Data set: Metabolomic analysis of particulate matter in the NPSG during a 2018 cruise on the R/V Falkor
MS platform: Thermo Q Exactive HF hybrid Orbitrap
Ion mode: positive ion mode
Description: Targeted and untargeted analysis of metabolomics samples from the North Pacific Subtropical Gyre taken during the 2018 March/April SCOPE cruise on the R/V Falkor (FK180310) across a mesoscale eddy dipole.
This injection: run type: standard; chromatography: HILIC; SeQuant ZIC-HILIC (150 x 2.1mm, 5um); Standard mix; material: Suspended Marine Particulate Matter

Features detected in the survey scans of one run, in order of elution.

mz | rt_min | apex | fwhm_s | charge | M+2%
158.118 | 9.63 | 4.6e4 | 11 | - | -
252.940 | 9.63 | 4.6e4 | 30 | - | -
200.007 | 9.65 | 2.2e5 | 46 | - | -
293.931 | 9.65 | 9.2e4 | 38 | - | -
147.113 | 9.65 | 6.2e4 | 39 | - | -
279.903 | 9.65 | 5.5e4 | 35 | - | -
278.954 | 9.65 | 5.0e4 | 37 | - | -
133.968 | 9.65 | 4.7e4 | 41 | - | -
85.077 | 9.65 | 4.1e4 | 12 | - | -
277.953 | 9.70 | 2.6e5 | 51 | - | -
91.543 | 9.70 | 7.5e4 | 66 | - | -
190.144 | 9.70 | 4.5e4 | 8 | - | -
290.143 | 9.71 | 1.4e5 | 15 | - | -
129.066 | 9.76 | 4.8e4 | 23 | - | -
295.928 | 9.76 | 4.6e4 | 36 | - | -
89.060 | 9.76 | 4.0e4 | 8 | - | -
275.956 | 9.77 | 2.1e5 | 49 | - | -
160.018 | 9.77 | 1.3e5 | 63 | - | -
234.974 | 9.77 | 1.3e5 | 59 | - | -
279.950 | 9.77 | 1.2e5 | 46 | - | -
258.991 | 9.77 | 1.1e5 | 57 | - | -
292.888 | 9.77 | 9.6e4 | 52 | - | -
234.938 | 9.77 | 5.6e4 | 21 | - | -
199.014 | 9.77 | 5.4e4 | 25 | - | -
163.012 | 9.79 | 6.7e4 | 66 | - | -
317.134 | 9.79 | 5.7e4 | 15 | - | -
149.096 | 9.79 | 3.9e4 | 8 | - | -
117.991 | 9.82 | 2.1e5 | 63 | - | -
220.118 | 9.82 | 2.0e5 | 15 | - | -
217.964 | 9.82 | 1.0e5 | 56 | - | -
189.123 | 9.82 | 7.9e4 | 13 | - | -
238.968 | 9.82 | 4.6e4 | 16 | - | -
353.910 | 9.82 | 4.5e4 | 42 | - | -
218.139 | 9.82 | 4.2e4 | 14 | - | -
220.957 | 9.83 | 9.2e4 | 22 | - | -
114.055 | 9.83 | 8.6e4 | 17 | - | -
294.917 | 9.83 | 6.4e4 | 21 | - | -
232.941 | 9.85 | 9.5e4 | 21 | - | -
276.950 | 9.85 | 8.7e4 | 23 | - | -
105.104 | 9.85 | 4.4e4 | 13 | - | -
236.971 | 9.86 | 1.3e5 | 56 | - | -
175.981 | 9.86 | 9.5e4 | 18 | - | -
260.953 | 9.86 | 8.4e4 | 60 | - | -
262.950 | 9.86 | 7.8e4 | 22 | - | -
242.052 | 9.86 | 7.7e4 | 11 | - | -
267.159 | 9.86 | 4.2e4 | 7 | - | -
168.102 | 9.86 | 4.0e4 | 13 | - | -
204.123 | 9.88 | 1.1e5 | 26 | - | -
242.003 | 9.88 | 4.4e4 | 7 | - | -
211.097 | 9.88 | 3.8e4 | 5 | - | -
218.960 | 9.89 | 2.8e5 | 60 | - | -
101.977 | 9.89 | 1.6e5 | 64 | - | -
144.004 | 9.89 | 1.5e5 | 65 | - | -
274.954 | 9.89 | 1.1e5 | 15 | - | -
216.972 | 9.89 | 1.0e5 | 14 | - | -
186.160 | 9.89 | 1.0e5 | 51 | - | -
202.040 | 9.89 | 5.4e4 | 93 | - | -
93.041 | 9.89 | 4.4e4 | 7 | - | -
177.978 | 9.89 | 4.0e4 | 11 | - | -
242.987 | 9.91 | 2.7e5 | 14 | - | -
191.074 | 9.91 | 2.5e5 | 14 | - | -
256.988 | 9.91 | 2.3e5 | 14 | - | -
157.970 | 9.91 | 1.9e5 | 13 | - | -
247.058 | 9.91 | 1.9e5 | 12 | - | -
286.977 | 9.91 | 1.5e5 | 15 | 1 | 60
219.005 | 9.91 | 1.2e5 | 19 | - | -
115.557 | 9.91 | 1.0e5 | 14 | - | -
159.968 | 9.91 | 9.7e4 | 17 | - | -
119.988 | 9.91 | 9.6e4 | 64 | - | -
244.018 | 9.91 | 7.2e4 | 13 | - | -
173.948 | 9.91 | 7.1e4 | 13 | - | -
283.283 | 9.91 | 5.2e4 | 16 | - | -
169.050 | 9.91 | 4.7e4 | 6 | - | -
202.108 | 9.91 | 4.1e4 | 13 | - | -
139.087 | 9.91 | 3.8e4 | 13 | - | -
214.975 | 9.92 | 2.5e5 | 14 | - | -
185.031 | 9.92 | 2.3e5 | 63 | - | -
217.008 | 9.92 | 1.9e5 | 22 | - | -
244.984 | 9.92 | 1.6e5 | 14 | - | -
258.984 | 9.92 | 1.5e5 | 14 | - | -
243.988 | 9.92 | 8.2e4 | 14 | - | -
185.117 | 9.92 | 6.6e4 | 185 | - | -
180.999 | 9.92 | 6.0e4 | 14 | - | -
241.004 | 9.92 | 5.3e4 | 52 | - | -
274.274 | 9.92 | 4.8e4 | 9 | - | -
158.971 | 9.92 | 4.7e4 | 13 | - | -
232.155 | 9.92 | 4.6e4 | 13 | - | -
139.972 | 9.94 | 9.2e4 | 14 | - | -
141.970 | 9.94 | 5.3e4 | 5 | - | -
269.138 | 9.94 | 4.9e4 | 13 | - | -
247.129 | 9.97 | 9.6e4 | 17 | - | -
350.217 | 9.97 | 5.1e4 | 14 | - | -
285.170 | 9.97 | 4.6e4 | 10 | - | -
257.139 | 9.97 | 4.4e4 | 12 | - | -
253.180 | 9.97 | 4.1e4 | 13 | - | -
277.199 | 9.97 | 3.9e4 | 6 | - | -
367.094 | 9.98 | 2.2e5 | 26 | - | -
175.108 | 9.98 | 1.0e5 | 13 | - | -
278.141 | 9.98 | 9.9e4 | 10 | - | -
144.066 | 9.98 | 9.4e4 | 17 | - | -
